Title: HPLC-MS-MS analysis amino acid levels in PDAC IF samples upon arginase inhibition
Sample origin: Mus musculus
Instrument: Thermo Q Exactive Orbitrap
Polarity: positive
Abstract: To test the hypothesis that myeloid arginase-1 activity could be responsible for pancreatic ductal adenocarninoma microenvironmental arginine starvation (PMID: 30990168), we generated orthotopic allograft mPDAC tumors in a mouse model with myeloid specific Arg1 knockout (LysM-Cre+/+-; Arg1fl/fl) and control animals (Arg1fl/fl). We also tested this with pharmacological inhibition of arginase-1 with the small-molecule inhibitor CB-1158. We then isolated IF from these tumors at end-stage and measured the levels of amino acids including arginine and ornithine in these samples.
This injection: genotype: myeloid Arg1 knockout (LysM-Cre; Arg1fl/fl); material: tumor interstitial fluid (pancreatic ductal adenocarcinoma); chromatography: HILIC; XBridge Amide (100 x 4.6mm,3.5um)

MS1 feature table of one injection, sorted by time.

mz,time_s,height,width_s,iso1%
217.1181,499,2.0e5,9,-
266.0760,499,1.9e5,8,-
288.0744,499,1.8e5,10,-
114.0913,499,1.3e5,92,-
190.1183,499,1.1e5,7,-
219.1336,499,1.1e5,11,-
346.3310,499,1.1e5,13,-
124.0585,499,8.9e4,16,-
148.0425,499,7.0e4,9,-
199.0478,499,6.9e4,6,-
106.0456,499,5.9e4,17,-
99.0552,499,4.4e4,8,-
197.0893,500,6.1e5,7,-
267.1336,500,5.2e5,8,-
244.0940,500,4.4e5,11,-
332.0946,500,4.2e5,10,16
245.1856,500,3.2e5,8,-
282.0497,500,2.7e5,7,-
213.0977,500,2.0e5,7,-
274.0917,500,2.0e5,10,-
246.2058,500,1.3e5,23,-
134.1174,500,1.2e5,17,-
215.0613,500,1.1e5,6,-
75.0568,500,9.8e4,6,-
114.8927,500,7.5e4,14,-
94.0525,500,5.5e4,13,-
348.0682,502,3.5e5,10,-
96.9217,502,3.1e5,11,-
112.8955,502,2.4e5,17,-
292.1019,502,2.3e5,10,-
380.0277,502,1.8e5,8,-
98.9187,502,1.2e5,11,-
361.1641,502,1.1e5,10,-
128.1069,502,8.8e4,21,-
370.0490,502,8.7e4,8,-
364.0542,502,7.7e4,8,-
252.9715,502,7.4e4,6,-
406.1809,502,7.4e4,10,-
82.9448,502,7.0e4,7,-
112.0755,502,6.1e4,8,-
